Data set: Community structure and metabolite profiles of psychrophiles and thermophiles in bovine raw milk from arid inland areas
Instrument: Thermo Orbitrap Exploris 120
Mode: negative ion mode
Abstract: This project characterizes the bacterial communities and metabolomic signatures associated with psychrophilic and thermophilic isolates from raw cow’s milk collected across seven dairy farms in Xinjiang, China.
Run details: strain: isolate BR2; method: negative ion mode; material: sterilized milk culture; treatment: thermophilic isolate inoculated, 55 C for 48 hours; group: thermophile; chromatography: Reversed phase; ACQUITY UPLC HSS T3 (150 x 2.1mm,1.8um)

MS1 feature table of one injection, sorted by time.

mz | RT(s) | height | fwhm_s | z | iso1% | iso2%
395.193 | 253 | 4.4e4 | 3 | 1 | 42 | -
390.214 | 253 | 4.4e4 | 2 | 1 | 26 | -
363.195 | 253 | 3.7e4 | 2 | 1 | 26 | 31
533.168 | 253 | 1.7e4 | 3 | - | - | -
441.199 | 253 | 1.4e4 | 2 | - | - | -
609.058 | 253 | 1.6e4 | 2 | - | - | -
351.041 | 253 | 1.5e4 | 3 | - | - | -
243.161 | 253 | 2.6e4 | 4 | - | - | -
236.079 | 253 | 2.0e4 | 2 | - | - | -
365.182 | 253 | 1.5e4 | 2 | - | - | -
314.862 | 253 | 1.3e4 | 6 | - | - | -
491.121 | 254 | 7.6e4 | 3 | 1 | 23 | -
240.995 | 254 | 4.3e4 | 2 | - | - | -
342.102 | 254 | 1.9e4 | 2 | - | - | -
432.189 | 254 | 1.3e4 | 2 | - | - | -
415.198 | 254 | 1.7e5 | 3 | 1 | 20 | -
417.214 | 254 | 1.4e5 | 2 | 1 | 25 | -
239.130 | 254 | 1.3e5 | 2 | 1 | 17 | -
193.100 | 254 | 3.6e4 | 2 | - | - | -
405.170 | 254 | 2.5e4 | 3 | - | - | -
407.185 | 254 | 2.3e4 | 2 | - | - | -
369.193 | 254 | 1.7e4 | 2 | - | - | -
367.108 | 254 | 1.6e4 | 2 | - | - | -
371.208 | 254 | 1.4e4 | 3 | - | - | -
256.095 | 254 | 1.3e4 | 32 | - | - | -
195.140 | 254 | 5.4e4 | 2 | 1 | 11 | -
643.191 | 254 | 2.3e4 | 3 | 1 | 40 | -
111.020 | 255 | 5.9e4 | 2 | - | - | -
224.057 | 255 | 1.6e4 | 3 | - | - | -
194.918 | 255 | 2.1e4 | 2 | - | - | -
897.233 | 255 | 1.7e4 | 3 | 1 | 43 | -
199.098 | 255 | 1.6e4 | 11 | - | - | -
209.155 | 256 | 1.5e4 | 3 | - | - | -
129.056 | 256 | 8.2e4 | 11 | - | - | -
257.177 | 256 | 2.6e4 | 4 | - | - | -
236.097 | 257 | 6.4e4 | 2 | 1 | 10 | -
213.150 | 257 | 4.4e4 | 2 | - | - | -
443.230 | 257 | 3.0e4 | 2 | 1 | 25 | -
221.083 | 257 | 2.9e4 | 3 | - | - | -
256.099 | 257 | 2.0e4 | 2 | - | - | -
